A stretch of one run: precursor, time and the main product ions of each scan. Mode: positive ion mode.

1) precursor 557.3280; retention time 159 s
mass	Relative intensity (%)
89.0591	13
133.0853	63
144.0759	32
147.0387	10
166.0906	19
177.1134	44
182.0587	10
188.1046	18
210.1120	10
221.1382	15
251.0818	15
277.0974	14
283.1766	12
321.1231	9
555.3037	82
555.6376	100

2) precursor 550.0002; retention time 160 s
mass	Relative intensity (%)
89.0588	28
102.0654	9
133.0862	100
134.0886	8
139.0507	9
144.0765	36
152.0594	10
166.0900	18
174.0716	13
177.1115	84
188.1009	18
196.0819	8
199.0926	11
210.1172	9
221.1369	31
239.1519	8
251.0807	7
265.1660	9
277.0957	8
283.1771	22
321.1192	9
375.1963	12
393.2112	13
435.2162	12
481.2627	11
507.2728	8
525.2909	11

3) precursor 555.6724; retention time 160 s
mass	Relative intensity (%)
89.0584	22
133.0857	100
144.0771	36
146.0947	18
166.0895	19
177.1119	81
188.1021	23
196.0871	11
199.0916	15
207.0498	12
221.1392	22
240.1124	12
243.1203	13
251.0782	27
277.0983	15
393.2054	12
481.2632	13
525.2904	12

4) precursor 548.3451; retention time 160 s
mass	Relative intensity (%)
87.0433	9
89.0583	39
102.0673	12
117.0907	4
124.0826	3
131.0710	4
133.0850	100
134.0856	5
144.0760	11
146.0933	7
152.0590	5
166.0930	5
174.0738	5
175.0969	8
177.1120	64
178.1161	6
188.1031	8
196.0898	5
199.0962	6
221.1385	28
239.1478	5
265.1692	4
283.1768	13
331.1660	3
375.1978	5
393.2070	6
435.2185	3
437.2404	7
494.0032	4
507.2671	4
525.2783	4

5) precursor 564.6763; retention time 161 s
mass	Relative intensity (%)
89.0584	25
102.0674	9
131.0656	7
133.0850	100
144.0767	24
152.0608	7
166.0892	19
174.0710	8
175.0959	6
177.1119	76
178.1152	7
188.1032	19
199.0966	10
218.0997	7
221.1379	25
232.1312	6
283.1734	11
287.1453	8
309.1877	6
331.1743	6
347.1658	6
375.1985	7
419.2269	9
435.2224	6
437.2359	8
463.2543	5
481.2604	10
525.2875	10

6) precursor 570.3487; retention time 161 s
mass	Relative intensity (%)
89.0588	33
133.0853	100
144.0767	39
147.0385	11
166.0907	32
177.1118	85
182.0572	15
188.1021	36
207.0553	12
210.1171	19
221.1396	31
251.0813	14
283.1743	17
331.1720	10
463.2548	11
525.2885	17

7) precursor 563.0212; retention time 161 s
mass	Relative intensity (%)
87.0444	5
89.0582	33
102.0664	9
117.0891	6
124.0808	8
131.0700	12
133.0855	100
134.0888	9
144.0751	13
166.0901	8
174.0714	6
175.1002	5
177.1115	77
178.1145	5
188.1018	8
196.0838	5
199.0930	6
221.1381	27
222.1429	4
239.1512	6
251.0801	6
277.0952	4
283.1778	11
331.1704	4
349.1861	5
393.2111	7
419.2224	6
437.2353	6
481.2560	7
525.2875	7

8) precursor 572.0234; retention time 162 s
mass	Relative intensity (%)
87.0425	7
89.0581	36
102.0671	12
124.0801	12
133.0853	100
144.0743	13
146.0932	12
177.1130	73
178.1146	6
188.1044	7
190.1231	5
199.0962	7
221.1366	14
239.1521	8
243.1203	8
251.0797	6
279.0755	6
283.1732	12
349.1807	11
350.1891	6
391.1885	6
393.2084	17
419.2238	6
437.2382	15
481.2666	14
525.2880	16
526.2957	6
569.3124	11
570.3123	5

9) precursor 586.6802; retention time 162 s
mass	Relative intensity (%)
89.0595	31
102.0682	9
124.0782	9
133.0852	100
144.0777	30
146.0938	10
166.0889	24
175.0972	12
177.1121	70
188.1026	21
210.1139	15
221.1389	32
232.1279	11
283.1755	16
309.1910	9
393.2090	12
437.2346	11
481.2638	11
523.2763	8
525.2824	11
558.0172	13
569.3144	13
584.6548	48
584.9879	39

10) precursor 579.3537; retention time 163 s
mass	Relative intensity (%)
87.0438	6
89.0591	32
102.0683	5
117.0913	7
124.0789	10
131.0696	9
133.0849	100
134.0897	6
144.0771	8
146.0910	5
155.1006	4
159.1000	3
166.0915	7
175.0996	4
177.1117	55
178.1142	5
188.1031	9
199.0945	5
221.1387	14
222.1404	3
232.1272	3
239.1511	5
265.1662	3
271.0612	3
277.1003	4
283.1742	7
287.1487	3
331.1732	3
347.1739	4
349.1866	3
375.2003	5
393.2105	4
437.2408	4
481.2604	4
525.2914	4
569.3153	5

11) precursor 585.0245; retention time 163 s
mass	Relative intensity (%)
89.0594	23
102.0678	23
124.0806	13
133.0851	100
134.0881	7
144.0769	18
146.0943	8
166.0915	9
175.0943	11
177.1120	85
188.1028	11
221.1377	21
277.0975	8
283.1765	16
305.1601	8
393.2093	14
419.2242	9
437.2351	19
481.2613	13
525.2932	13
558.0219	9
567.2967	7
569.3120	10

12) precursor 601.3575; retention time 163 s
mass	Relative intensity (%)
89.0583	24
102.0672	9
133.0847	100
134.0887	9
144.0758	25
146.0940	10
166.0902	26
175.0954	10
177.1123	67
178.1170	9
188.1025	25
199.0939	11
207.0529	9
210.1173	12
221.1385	22
232.1305	8
262.1267	8
283.1743	15
287.1446	12
437.2388	9
481.2614	12
525.2847	14
569.3102	13
599.3286	17
599.6667	29

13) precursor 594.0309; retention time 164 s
mass	Relative intensity (%)
87.0426	6
89.0593	33
102.0672	10
117.0875	6
124.0811	10
131.0684	7
133.0856	100
134.0900	7
144.0770	8
159.1040	6
166.0909	6
175.0941	6
177.1127	82
178.1136	7
196.0831	4
199.0948	8
221.1379	23
227.1069	4
232.1343	5
233.0661	6
239.1479	8
265.1690	6
283.1769	14
309.1924	3
327.2006	4
331.1739	6
349.1801	5
375.2062	4
393.2076	5
435.2155	5
437.2386	4
463.2579	4
481.2617	5
523.2743	7
569.3121	4

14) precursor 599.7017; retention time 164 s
mass	Relative intensity (%)
87.0432	7
89.0572	19
102.0650	13
124.0804	6
131.0704	6
133.0854	100
144.0772	17
146.0931	13
166.0894	8
177.1119	57
178.1149	7
188.1029	12
221.1400	12
265.1605	6
283.1755	12
287.1506	6
305.1554	6
331.1812	6
349.1857	11
393.2076	15
435.2229	6
437.2375	14
479.2461	6
481.2632	11
507.2773	7
525.2859	9
569.3207	9

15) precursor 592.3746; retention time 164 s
mass	Relative intensity (%)
87.0433	3
89.0578	25
102.0669	10
113.0584	5
117.0892	8
124.0823	4
131.0717	6
133.0850	100
134.0903	6
135.0789	2
144.0763	3
146.0953	3
155.1077	2
159.1033	5
161.1344	2
174.0669	5
175.0964	6
177.1134	48
178.1231	3
188.1043	6
221.1405	12
239.1512	5
265.1567	3
283.1743	7
309.1949	6
321.1259	3
331.1740	5
349.1773	2
391.1883	2
393.1999	3
422.1607	3
435.2264	5
437.2366	4
481.2615	3
567.2929	2
569.3128	5

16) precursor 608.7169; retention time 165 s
mass	Relative intensity (%)
87.0423	10
89.0584	25
90.0627	2
91.0753	3
102.0672	7
113.0575	4
117.0914	5
124.0796	6
131.0685	4
133.0850	100
134.0870	4
144.0701	3
152.0613	3
159.1026	5
166.0914	7
175.0940	5
177.1115	38
178.1084	4
180.0984	4
188.1035	5
196.0839	5
199.0910	4
221.1392	12
232.1308	3
239.1477	5
251.0849	2
277.0957	3
283.1779	11
287.1466	4
330.0984	3
337.2005	2
375.1938	4
393.2028	3
437.2301	2
479.2451	2
525.2892	4

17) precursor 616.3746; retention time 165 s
mass	Relative intensity (%)
87.0468	6
89.0584	33
102.0666	12
117.0890	8
124.0823	10
133.0850	100
134.0902	13
144.0792	9
146.0937	6
166.0913	13
168.1087	6
177.1125	71
178.1204	8
188.1043	20
199.0934	11
210.1188	6
221.1403	16
232.1283	7
239.1510	8
243.1207	8
265.1660	6
283.1748	15
287.1480	6
331.1760	11
349.1844	6
393.2074	19
437.2318	11
481.2684	8
523.2745	6
525.2910	11
569.3148	14
595.3257	9
613.3390	12
614.3510	10

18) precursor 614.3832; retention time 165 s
mass	Relative intensity (%)
89.0566	19
117.0907	9
124.0796	7
131.0709	8
133.0854	100
134.0919	8
144.0777	9
146.0945	17
166.0925	8
175.0970	6
177.1123	97
178.1103	9
188.1054	20
190.1196	9
199.0973	7
210.1176	7
221.1408	18
243.1214	9
265.1644	9
283.1758	14
287.1511	9
309.1919	6
331.1750	11
393.2150	10
419.2311	7
437.2325	9
479.2443	7
481.2697	8
569.3123	13

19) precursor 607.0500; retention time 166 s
mass	Relative intensity (%)
80.0521	3
87.0421	8
89.0596	42
102.0665	15
115.0764	7
117.0906	13
124.0791	5
131.0722	7
133.0450	3
133.0855	100
144.0804	4
159.1047	3
175.0980	11
177.0588	3
177.1127	48
178.1161	7
180.1036	5
182.0560	3
188.0981	4
196.0883	3
221.1374	12
229.1041	4
239.1545	6
263.1512	3
265.1653	5
283.1754	18
287.1430	6
304.1768	6
315.1723	4
330.0862	5
339.2235	3
349.1964	4
358.1940	7
414.3019	4
479.2473	3
525.2809	3

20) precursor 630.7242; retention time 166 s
mass	Relative intensity (%)
87.0420	6
89.0578	32
102.0654	7
133.0851	100
134.0904	6
144.0745	12
146.0955	7
175.0957	11
177.1119	44
188.1013	10
199.0883	5
210.1170	5
221.1375	13
239.1495	5
243.1188	6
283.1699	9
287.1515	7
305.1584	9
331.1732	7
349.1778	10
391.1989	6
394.2025	5
437.2351	9
481.2539	8
525.2872	13
569.2969	5
595.3340	5
613.3333	7
614.3468	6

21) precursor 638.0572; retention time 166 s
mass	Relative intensity (%)
87.0443	8
89.0368	6
89.0581	26
117.0908	12
124.0802	9
131.0688	10
133.0866	100
134.0890	9
146.0912	11
166.0900	7
175.1019	11
177.1135	62
178.1176	7
180.1183	6
188.1026	16
210.1180	6
221.1380	23
239.1518	11
277.0973	7
283.1773	23
287.1469	8
301.1486	5
313.1195	6
327.2122	8
339.2155	7
393.2147	7
437.2381	6
459.2518	6
463.2518	6
479.2354	6
551.3058	6
569.3147	6
602.0204	29
613.3383	7
619.9679	10

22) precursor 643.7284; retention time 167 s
mass	Relative intensity (%)
89.0594	37
117.0910	12
133.0852	100
138.0361	11
144.0775	7
177.1112	95
210.1184	8
221.1411	25
239.1457	9
243.1102	8
283.1724	27
287.1493	9
305.1618	9
349.1800	18
365.1436	7
375.1978	12
376.1985	8
393.2164	8
437.2369	9
455.9814	9
481.2565	17
525.2886	11
551.3020	8
567.2843	8
602.0231	54
603.0238	9
613.3191	9

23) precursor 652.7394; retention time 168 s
mass	Relative intensity (%)
89.0603	23
102.0686	10
124.0817	13
133.0597	5
133.0851	100
146.0953	6
161.1147	7
177.1125	35
179.1109	8
188.1071	5
219.1013	8
221.1361	21
239.1536	6
265.1616	5
283.1793	26
284.1894	5
287.1496	8
306.1143	5
347.1701	9
481.2687	7
491.2499	5
493.2259	5
602.0185	10

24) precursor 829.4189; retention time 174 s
mass	Relative intensity (%)
120.0784	5
146.0598	14
166.0801	6
204.0665	9
250.1559	100
251.1603	24
293.1344	13
310.1924	10
312.1980	6
338.1852	22
356.2019	18
475.2083	5

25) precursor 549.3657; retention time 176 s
mass	Relative intensity (%)
122.0904	5
175.0804	4
180.1011	5
227.1407	4
297.1666	4
299.1409	6
299.1761	63
300.1793	35
301.1949	100
302.1937	15
303.1643	5
391.1869	4
414.2958	6
423.2600	8
424.2050	7
424.2612	79
425.2169	5
425.2639	32
426.2763	72
427.2815	22
447.0019	5
493.9991	5
546.3524	4
547.3434	6

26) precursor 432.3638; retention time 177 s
mass	Relative intensity (%)
107.0847	3
112.0748	17
159.1134	3
161.1328	7
163.1134	2
255.2089	4
273.2238	5
274.2276	3
414.3374	100
415.2585	2
415.3387	23
416.3508	4

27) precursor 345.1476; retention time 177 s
mass	Relative intensity (%)
165.0690	19
166.0776	57
167.0807	3
193.0764	5
201.0464	100
202.0498	15
203.0438	27
204.0471	2

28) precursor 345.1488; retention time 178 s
mass	Relative intensity (%)
165.0701	23
166.0774	61
167.0810	7
193.0755	5
201.0464	100
202.0495	12
203.0437	22

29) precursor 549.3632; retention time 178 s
mass	Relative intensity (%)
285.1562	2
299.1754	47
300.1832	100
301.1869	22
302.1900	2
424.2612	15
425.2671	20
426.2732	8

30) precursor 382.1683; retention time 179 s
mass	Relative intensity (%)
134.0454	3
165.0209	3
182.0493	100
183.0520	9
184.0451	5
194.0500	30
195.0519	2
250.1127	53
251.1161	6

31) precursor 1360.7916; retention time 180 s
mass	Relative intensity (%)
173.1322	9
175.1473	9
185.1322	11
187.1479	19
191.1458	9
191.1779	10
201.1640	30
203.1797	21
235.1342	36
245.1900	9
247.1689	10
391.2994	28
392.3067	10
409.3120	18
410.3176	7
419.2949	20
420.2984	10
435.2919	21
436.2905	8
437.3056	100
438.3073	32
439.3176	13
451.2815	8
453.3022	29
454.3072	8
455.3163	57
456.3191	23
457.3368	8
465.3004	11
471.3100	8
481.2973	27
482.2974	10
483.3081	14
499.3049	17
953.6185	12
954.6155	8

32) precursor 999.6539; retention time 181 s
mass	Relative intensity (%)
145.1024	12
161.1328	9
173.1339	21
175.1486	12
185.1344	12
187.1500	44
189.1261	12
189.1654	15
191.1404	17
191.1797	18
201.1635	45
203.1783	23
213.1628	10
235.1337	60
247.1721	22
389.2749	9
391.2991	39
407.2949	10
409.3126	32
410.3131	11
419.2943	21
420.3043	9
435.2877	20
437.3061	100
438.3092	31
451.2828	12
453.3026	25
454.3054	13
455.3160	37
456.3209	16
465.2947	18
471.3134	14
481.2961	35
482.2968	14
935.6164	10
954.6130	9

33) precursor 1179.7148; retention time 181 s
mass	Relative intensity (%)
145.1015	11
173.1306	15
175.1493	10
177.1634	10
187.1500	28
191.1788	10
199.1470	17
201.1640	28
203.1783	20
205.1598	11
235.1350	13
245.1509	10
247.1693	19
249.1506	13
391.2993	46
392.3065	12
405.2825	10
409.3132	32
410.3130	12
419.2921	32
423.2967	11
435.2935	37
437.3051	91
438.3080	33
451.2836	19
453.3015	54
454.3007	16
455.3160	100
456.3195	22
457.3260	10
465.2972	13
471.3103	23
473.3264	11
481.2954	54
482.2996	17
499.3070	13

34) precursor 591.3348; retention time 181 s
mass	Relative intensity (%)
126.0945	3
135.1124	3
161.1297	3
180.1003	3
187.1055	3
187.1464	7
201.1653	4
214.1732	3
217.0306	3
220.1425	3
221.1200	3
227.1214	6
287.1397	4
297.1242	7
299.0854	3
299.1387	39
300.1455	7
301.1532	4
333.1899	3
344.1749	4
346.1777	3
348.2045	5
380.1261	3
389.1105	4
393.2023	3
405.2033	4
406.2145	4
416.3416	3
464.1751	3
464.2159	30
465.2285	29
466.1542	3
466.2334	100
467.2351	24
468.2351	5
509.1521	3

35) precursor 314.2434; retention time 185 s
mass	Relative intensity (%)
85.0277	100
86.0244	7
97.0651	8
107.0845	9
109.1012	7
129.0763	9
135.1205	5
144.1018	31
145.1017	5
153.1252	4
192.0924	4
255.1587	29

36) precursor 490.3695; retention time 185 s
mass	Relative intensity (%)
121.0610	8
122.0965	7
136.9261	7
147.1229	6
161.0966	13
161.1325	24
165.0871	8
172.9411	6
177.9464	6
178.1223	8
179.1044	10
187.1522	7
190.9526	35
192.9508	6
196.1329	6
204.0722	6
213.9683	10
231.9780	10
255.2105	31
256.2109	5
273.1658	5
273.2208	70
274.2273	18
309.0945	6
357.2803	8
383.2965	39
384.2952	10
412.3195	38
413.3242	15
427.1446	8
430.3314	100
431.3359	32
432.3371	11
445.1539	10
472.3414	12
473.3579	12

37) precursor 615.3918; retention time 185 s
mass	Relative intensity (%)
109.1019	5
121.1011	6
123.1118	7
129.0917	11
141.0235	6
145.0997	6
147.1171	5
159.1203	7
175.1496	5
180.1050	7
187.1521	11
197.1331	7
201.1691	6
202.1013	6
203.1795	5
213.1612	5
215.1793	10
229.1984	6
239.1805	9
241.1548	5
241.1957	6
253.1952	10
255.2063	11
269.1188	7
287.1415	5
297.1236	6
323.2795	7
349.2833	10
350.2936	5
367.2997	18
385.3108	100
386.3127	30
387.3180	8
403.3199	8
404.3150	8
599.2253	5

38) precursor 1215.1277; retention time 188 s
mass	Relative intensity (%)
120.0794	4
121.0275	4
129.1032	8
130.0508	6
138.0543	10
144.0639	5
155.0717	5
166.0499	8
167.0329	22
168.0404	5
168.0688	6
173.0880	4
179.0303	10
186.0753	20
189.0900	10
196.0600	7
197.0441	12
204.0900	28
215.0784	5
217.0813	18
232.0805	6
256.0756	5
270.1099	5
274.0919	100
275.0980	16
284.1225	4
288.1128	6
292.1037	33
366.1402	6
456.1650	5
495.1898	6
496.1574	5
581.3021	5
585.2107	5
1097.6110	5
1098.5869	6

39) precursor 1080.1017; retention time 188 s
mass	Relative intensity (%)
96.0424	6
123.0416	5
126.0545	16
129.1064	6
136.0802	6
138.0539	20
144.0670	13
155.0722	8
167.0348	25
168.0650	7
172.0605	5
179.0412	5
186.0748	30
189.0828	23
196.0621	7
197.0434	9
201.0900	10
201.1311	6
203.0909	6
204.0894	18
209.0860	5
214.0679	6
217.0832	23
256.0795	12
270.1120	6
274.0921	100
275.1039	5
276.0985	5
288.1214	9
292.1049	32
316.1136	8
371.1585	5
385.1300	7
399.1247	6
785.3282	6
938.5312	5

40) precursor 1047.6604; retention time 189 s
mass	Relative intensity (%)
84.0431	7
107.0494	6
120.0826	7
121.0278	11
126.0364	6
126.0524	18
129.1040	7
138.0547	21
144.0646	24
155.0729	6
159.0841	7
167.0341	14
168.0584	6
173.0899	6
179.0266	6
186.0777	44
187.0834	6
189.0835	23
197.0462	20
201.0875	15
201.1217	6
204.0859	56
205.0971	6
215.0555	7
217.0835	59
232.0801	9
256.0818	19
274.0939	100
275.0976	10
288.1228	20
292.1029	30
316.1156	11
385.1404	8
472.2729	7
536.2849	6
838.4506	6

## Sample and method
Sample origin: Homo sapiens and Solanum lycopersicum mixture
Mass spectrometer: maXis
Sample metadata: material: mixture of human serum (NIST SRM 1950), human fecal extracts and tomato seedling extract; extract: 70/30 methanol/water, SPE Oasis HLB; serum percent: 75
Title: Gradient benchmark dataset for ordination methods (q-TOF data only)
